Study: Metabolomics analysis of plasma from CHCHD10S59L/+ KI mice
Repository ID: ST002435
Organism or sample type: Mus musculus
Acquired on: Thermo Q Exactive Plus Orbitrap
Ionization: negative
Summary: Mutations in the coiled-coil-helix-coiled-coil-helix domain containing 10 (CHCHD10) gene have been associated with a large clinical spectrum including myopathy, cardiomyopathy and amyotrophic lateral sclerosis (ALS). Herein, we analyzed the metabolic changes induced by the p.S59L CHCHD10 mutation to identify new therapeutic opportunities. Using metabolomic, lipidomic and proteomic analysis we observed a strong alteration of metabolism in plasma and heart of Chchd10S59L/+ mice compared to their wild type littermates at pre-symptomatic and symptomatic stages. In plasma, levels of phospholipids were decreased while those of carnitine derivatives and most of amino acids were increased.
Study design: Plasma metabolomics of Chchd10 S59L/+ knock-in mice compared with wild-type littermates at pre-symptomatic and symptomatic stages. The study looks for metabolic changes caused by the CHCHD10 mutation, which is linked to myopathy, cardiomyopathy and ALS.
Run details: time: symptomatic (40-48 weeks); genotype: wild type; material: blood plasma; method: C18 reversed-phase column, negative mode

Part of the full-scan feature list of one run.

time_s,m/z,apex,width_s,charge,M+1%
39,662.834,2.0e5,1,-,-
39,428.843,2.0e5,2,-,-
39,387.941,1.9e5,2,-,-
39,634.839,1.9e5,1,-,-
39,289.889,1.8e5,3,-,-
39,795.739,1.6e5,1,-,-
39,319.890,1.6e5,2,-,-
39,244.892,1.6e5,3,-,-
39,344.890,1.6e5,2,-,-
39,564.831,9.9e5,2,1,15
39,678.811,4.2e5,2,-,-
39,292.930,4.1e5,2,1,12
39,665.781,3.9e5,2,1,29
39,386.940,3.7e5,2,-,-
39,262.931,3.7e5,2,-,-
39,438.865,3.6e5,2,-,-
39,694.789,2.9e5,2,-,-
39,376.845,2.6e5,2,-,-
39,649.803,2.3e5,1,1,54
39,552.846,2.1e5,1,-,-
39,574.778,2.0e5,2,1,51
39,808.770,1.6e5,1,-,-
39,504.881,1.6e5,1,-,-
39,388.938,1.6e5,1,-,-
40,225.897,1.0e6,25,-,-
40,178.948,7.4e5,3,-,-
40,215.868,6.4e5,3,-,-
40,197.902,5.7e5,24,-,-
40,632.818,4.7e5,1,-,-
40,244.964,3.7e5,2,-,-
40,148.949,3.5e5,3,-,-
40,102.988,3.3e5,3,-,-
40,227.894,3.2e5,25,-,-
40,264.928,2.8e5,2,-,-
40,131.983,2.7e5,4,-,-
40,199.899,1.8e5,25,-,-
40,150.946,1.7e5,3,-,-
40,276.955,1.6e5,2,-,-
40,114.988,7.2e5,2,-,-
40,470.905,7.2e5,1,1,27
40,359.872,6.9e5,1,-,-
40,616.841,6.9e5,1,1,22
40,118.965,5.8e5,4,-,-
40,268.869,5.6e5,1,-,-
40,489.830,4.9e5,1,-,-
40,473.852,4.7e5,1,-,-
40,603.810,3.9e5,1,-,-
40,619.788,3.8e5,1,-,-
40,398.827,2.7e5,1,-,-
40,600.863,2.4e5,1,-,-
40,113.925,1.1e6,20,-,-
40,554.870,1.0e6,1,-,-
40,570.847,9.6e5,1,-,-
40,408.935,8.5e5,1,1,29
40,638.835,8.5e5,1,-,-
40,622.857,7.0e5,1,-,-
40,427.859,6.8e5,1,-,-
40,456.864,5.9e5,2,-,-
40,340.947,5.1e5,1,-,-
40,343.894,5.0e5,1,-,-
40,541.840,4.3e5,1,-,-
40,557.817,3.6e5,1,-,-
40,433.874,3.4e5,2,-,-
40,336.857,3.2e5,1,-,-
40,404.843,2.7e5,2,-,-
40,586.822,2.2e5,1,-,-
40,388.877,2.2e5,2,-,-
40,458.865,1.7e5,2,-,-
40,100.932,1.7e5,1,-,-
40,303.914,1.6e5,3,-,-
41,644.851,1.0e6,1,1,14
41,560.887,1.0e6,1,1,21
41,592.839,9.0e5,2,1,11
41,371.902,8.6e5,3,-,-
41,524.851,6.8e5,1,-,-
41,628.875,5.6e5,1,1,23
41,184.915,4.4e5,2,-,-
41,411.882,4.4e5,1,-,-
41,495.846,3.8e5,2,-,-
41,476.922,3.3e5,1,-,-
41,420.842,3.1e5,2,-,-
41,133.923,2.9e5,2,-,-
41,722.796,2.4e5,1,-,-
41,758.830,2.4e5,1,-,-
41,246.936,2.3e5,2,-,-
41,608.812,1.9e5,2,-,-
41,488.829,1.8e5,1,-,-
41,544.909,1.8e5,1,-,-
41,631.821,1.7e5,1,-,-
41,479.868,1.5e5,2,-,-
41,660.826,7.6e5,1,-,-
41,712.838,6.7e5,1,1,25
41,728.814,5.0e5,2,-,-
41,780.825,3.7e5,2,-,-
41,796.797,3.2e5,4,1,27
41,696.862,2.7e5,1,-,-
41,744.787,2.6e5,2,-,-
41,297.901,2.6e5,2,-,-
41,676.799,2.5e5,1,-,-
41,342.873,2.5e5,2,-,-
41,387.876,2.4e5,3,-,-
41,381.863,2.1e5,5,-,-
41,812.772,2.1e5,3,-,-
41,848.811,1.9e5,3,-,-
41,501.863,1.8e5,2,-,-
41,238.932,1.8e5,3,-,-
41,523.851,1.7e5,3,-,-
41,382.912,1.6e5,2,-,-
41,718.856,8.6e5,2,1,19
41,498.917,7.9e5,2,1,18
41,566.904,5.3e5,3,1,26
41,439.889,4.0e5,2,-,-
41,786.843,4.0e5,2,1,21
41,634.892,3.5e5,2,1,24
41,600.853,3.1e5,3,-,-
41,507.876,2.9e5,2,-,-
41,328.904,2.9e5,2,-,-
41,455.863,2.5e5,3,-,-
41,702.880,2.2e5,2,-,-
41,864.784,2.2e5,4,-,-
41,398.886,1.8e5,4,-,-
41,449.849,1.7e5,3,-,-
41,274.886,1.6e5,2,-,-
41,802.818,7.5e5,3,1,24
41,805.826,3.2e5,2,-,-
41,532.866,2.7e5,4,-,-
41,464.878,2.4e5,4,-,-
42,750.805,8.9e5,4,1,18
42,779.820,3.4e5,4,-,-
42,813.813,2.8e5,3,-,-
42,703.845,1.7e5,2,-,-
42,854.830,1.6e5,3,-,-
42,792.861,2.4e5,7,-,-
42,776.809,2.3e5,2,-,-
42,531.871,2.2e5,4,-,-
42,818.792,6.7e5,3,1,23
42,258.918,4.1e5,4,-,-
42,737.839,3.6e5,2,1,21
42,745.826,2.9e5,3,1,66
42,548.840,2.4e5,4,-,-
42,771.833,1.9e5,3,-,-
42,808.835,8.7e5,7,-,-
42,724.874,5.3e5,7,-,-
42,380.913,4.9e5,4,-,-
42,698.791,4.6e5,4,-,-
42,630.803,4.3e5,4,-,-
42,855.793,2.9e5,3,1,41
42,795.794,2.7e5,3,-,-
42,711.833,2.6e5,3,-,-
42,599.858,2.3e5,4,-,-
42,584.879,2.0e5,3,-,-
42,782.752,1.9e5,3,-,-
42,850.738,1.6e5,3,-,-
43,326.906,8.5e5,4,-,-
43,410.867,5.8e5,4,-,-
43,834.766,4.0e5,4,-,-
43,821.800,3.5e5,3,1,50
43,787.807,3.3e5,3,-,-
43,719.820,2.8e5,2,-,-
43,847.807,2.5e5,2,-,-
43,803.781,2.0e5,3,1,70
43,480.853,1.7e5,4,-,-
43,768.778,1.7e5,3,-,-
43,478.854,5.8e5,4,-,-
43,766.779,4.9e5,4,-,-
43,761.800,3.3e5,3,1,55
43,562.815,3.1e5,4,-,-
43,829.787,2.8e5,4,1,58
43,863.780,2.5e5,4,-,-
43,727.808,2.2e5,3,-,-
43,412.865,2.0e5,5,-,-
43,494.826,1.5e5,3,-,-
43,546.842,1.0e6,4,1,15
43,791.815,3.3e5,5,-,-
43,753.813,3.2e5,3,1,50
43,837.774,3.2e5,2,1,52
43,809.838,2.0e5,6,1,77
43,714.764,1.9e5,4,-,-
44,112.952,2.5e5,3,-,-
44,830.289,2.2e5,3,2,74
44,769.787,2.1e5,3,-,-
44,732.814,1.6e5,2,-,-
44,114.989,9.3e5,3,-,-
44,826.810,3.5e5,6,-,-
44,845.761,3.0e5,2,-,-
44,774.840,2.5e5,5,-,-
44,723.330,2.2e5,5,2,138
44,859.305,1.9e5,4,-,-
44,318.953,7.4e5,6,-,-
44,783.331,1.6e5,3,-,-
45,765.809,6.8e5,4,-,-
45,748.835,5.0e5,5,-,-
45,816.822,4.7e5,5,1,40
45,706.854,2.7e5,6,-,-
45,691.837,1.9e5,5,-,-
45,689.837,9.3e5,6,-,-
45,722.827,7.9e5,5,-,-
45,696.821,6.8e5,4,-,-
45,765.311,2.9e5,4,-,-
45,84.989,2.8e5,8,-,-
45,797.756,2.5e5,3,-,-
45,522.916,2.3e5,5,-,-
45,385.939,1.0e6,7,1,42
45,832.796,9.1e5,4,1,40
45,758.822,7.0e5,6,-,-
45,849.770,6.0e5,4,-,-
45,858.803,4.4e5,5,-,-
45,850.816,3.4e5,2,-,-
45,589.902,3.3e5,6,1,58
45,773.298,2.9e5,3,1,61
45,487.874,2.5e5,4,-,-
45,555.861,2.1e5,5,-,-
45,623.849,2.0e5,5,-,-
45,824.266,1.8e5,3,-,-
45,738.802,8.9e5,4,1,67
45,747.789,5.2e5,3,-,-
45,731.816,4.6e5,4,-,-
45,805.746,4.1e5,3,-,-
45,815.278,3.2e5,3,-,-
45,857.260,2.8e5,3,-,-
45,781.284,2.8e5,3,1,60
45,833.298,2.2e5,4,1,76
45,842.284,2.0e5,2,-,-
46,790.815,8.3e5,5,-,-
46,780.783,8.3e5,3,1,80
46,680.847,5.1e5,3,-,-
46,807.291,4.7e5,3,2,150
46,782.828,4.0e5,6,-,-
46,754.777,3.7e5,4,1,72
46,654.840,2.6e5,3,-,-
46,867.292,2.5e5,5,2,148
46,749.337,2.0e5,5,-,-
46,814.777,9.4e5,3,1,71
46,600.781,6.6e5,3,-,-
46,518.817,6.5e5,3,-,-
46,796.757,6.1e5,2,-,-
46,714.841,6.0e5,6,1,37
46,296.883,5.7e5,3,-,-
46,712.795,5.3e5,3,1,38
46,673.864,4.3e5,6,-,-
46,865.744,3.6e5,2,1,48
46,662.827,3.5e5,4,1,42
46,697.821,3.3e5,3,-,-
46,739.304,3.3e5,2,1,44
46,864.743,3.2e5,3,-,-
46,450.830,3.0e5,2,-,-
46,791.318,2.9e5,2,-,-
46,731.317,2.7e5,4,-,-
46,799.304,2.7e5,5,1,76
46,742.849,2.6e5,7,-,-
46,762.763,2.5e5,2,-,-
46,763.763,2.1e5,3,-,-
46,68.994,2.0e5,1,-,-
46,678.802,2.0e5,3,-,-
46,668.769,1.1e6,3,-,-
46,690.833,1.0e6,5,-,-
46,730.815,9.8e5,4,-,-
46,250.965,9.6e5,6,-,-
46,746.790,9.0e5,3,-,-
46,757.824,8.0e5,6,-,-
46,848.771,8.0e5,4,-,-
46,806.743,7.4e5,3,-,-
46,448.832,7.3e5,2,-,-
46,866.790,7.3e5,4,1,51
46,366.868,5.8e5,3,-,-
46,674.860,4.6e5,6,-,-
46,830.750,4.5e5,3,1,72
46,521.914,4.4e5,6,-,-
46,670.767,4.2e5,3,-,-
46,752.730,4.0e5,3,-,-
46,825.311,3.6e5,4,2,139
46,849.272,3.4e5,3,1,52
46,775.798,3.0e5,2,-,-
46,670.814,2.9e5,5,-,-
46,532.793,2.9e5,2,-,-
46,838.738,2.7e5,3,1,78
46,757.323,2.5e5,5,-,-
46,859.803,2.4e5,3,-,-
46,850.772,2.3e5,2,-,-
46,684.743,2.1e5,2,-,-
46,572.831,2.0e5,3,-,-
46,754.730,1.9e5,3,-,-
46,747.291,1.9e5,3,-,-
46,708.808,1.8e5,4,-,-
46,689.336,1.8e5,4,-,-
46,697.323,1.8e5,1,1,71
46,822.764,6.6e5,3,1,70
46,820.718,4.5e5,3,-,-
46,602.780,3.3e5,2,-,-
46,182.977,3.3e5,5,-,-
46,241.092,2.9e5,3,-,-
46,749.835,2.7e5,5,-,-
46,822.718,2.4e5,3,-,-
46,380.844,2.3e5,2,-,-
46,816.278,1.9e5,3,2,90
46,640.819,1.5e5,5,-,-
47,173.104,4.7e5,2,-,-
47,375.985,2.6e5,2,-,-
47,841.285,2.6e5,5,-,-
47,64.226,1.5e5,6,-,-
47,222.049,2.5e5,3,-,-
47,459.948,2.1e5,1,-,-
47,679.886,1.6e5,2,-,-
47,127.050,5.3e5,1,-,-
47,307.998,2.8e5,2,-,-
47,391.960,2.1e5,1,-,-
47,323.972,2.0e5,1,-,-
47,365.889,1.7e5,2,-,-
48,172.022,9.3e5,3,-,-
48,584.935,8.5e5,2,-,-
48,652.923,6.8e5,2,1,14
48,516.948,6.4e5,2,-,-
48,720.911,6.0e5,2,1,15
48,563.881,5.4e5,2,-,-
48,615.894,4.5e5,2,-,-
48,699.856,4.1e5,2,-,-
48,531.933,3.8e5,2,-,-
48,647.842,3.4e5,2,-,-
48,600.909,3.1e5,2,-,-
48,804.873,2.9e5,2,-,-
48,199.033,2.8e5,2,-,-
48,767.844,2.6e5,2,-,-
48,851.806,2.4e5,1,-,-
48,715.831,2.2e5,2,-,-
48,532.922,2.0e5,2,-,-
48,240.010,1.9e5,2,-,-
48,751.869,1.8e5,2,-,-
48,292.003,1.7e5,1,-,-
48,752.859,1.6e5,1,-,-
48,500.974,9.3e5,2,1,14
48,479.919,7.1e5,2,-,-
48,547.907,6.0e5,2,-,-
48,229.023,5.7e5,3,-,-
48,448.960,5.7e5,2,-,-
48,463.945,5.1e5,2,-,-
48,631.869,4.6e5,2,-,-
48,495.893,4.1e5,2,-,-
48,322.014,3.7e5,2,-,-
48,668.897,3.3e5,2,-,-
48,736.885,3.0e5,2,-,-
48,275.957,2.9e5,3,-,-
48,579.855,2.4e5,2,-,-
48,783.825,2.2e5,6,-,-
48,599.921,2.2e5,1,-,-
48,473.963,2.1e5,2,-,-
48,772.924,2.0e5,2,-,-
48,511.867,1.6e5,2,-,-
48,343.944,9.5e5,3,-,-
48,395.958,8.2e5,3,-,-
48,254.026,3.9e5,2,-,-
48,380.973,3.8e5,2,-,-
48,297.011,3.8e5,2,-,-
48,683.882,2.9e5,2,-,-
48,202.012,1.9e5,3,-,-
48,112.953,1.6e5,2,-,-
48,625.912,1.6e5,1,-,-
48,427.906,4.3e5,2,-,-
48,405.975,3.2e5,2,-,-
48,337.988,2.8e5,2,-,-
48,304.003,2.6e5,3,-,-
48,292.059,2.4e5,3,-,-
48,557.924,1.5e5,1,-,-
49,259.983,8.1e5,3,-,-
49,242.075,7.2e5,2,-,-
49,236.015,5.1e5,3,-,-
49,207.968,4.6e5,3,-,-
49,390.001,3.2e5,2,-,-
49,214.033,1.9e5,3,-,-
49,371.991,1.6e5,2,-,-
49,309.024,6.7e5,3,-,-
49,168.027,4.3e5,2,-,-
49,361.037,2.4e5,2,-,-
49,359.918,2.2e5,3,-,-
49,378.051,1.9e5,3,-,-
49,522.038,3.7e5,2,-,-
49,590.026,2.8e5,2,-,-
49,319.977,2.3e5,3,-,-
49,658.013,2.3e5,2,-,-
49,509.924,2.2e5,2,-,-
49,157.011,2.1e5,4,-,-
49,349.999,5.8e5,2,-,-
49,417.986,4.7e5,2,-,-
49,485.974,3.4e5,1,-,-
49,402.012,3.4e5,2,-,-
49,361.025,2.8e5,2,-,-
49,574.051,2.7e5,3,-,-
49,553.962,2.3e5,1,-,-
49,569.935,2.0e5,1,-,-
49,282.012,2.0e5,2,-,-
49,377.011,1.8e5,2,-,-
49,439.080,1.6e5,2,-,-
50,232.026,6.0e5,3,-,-
50,334.025,6.0e5,2,-,-
50,357.975,5.8e5,3,-,-
50,454.051,5.0e5,3,-,-
50,506.064,3.7e5,3,-,-
50,293.037,3.3e5,3,-,-
50,441.937,3.0e5,3,-,-
50,241.023,3.0e5,3,-,-
50,457.911,2.6e5,3,-,-
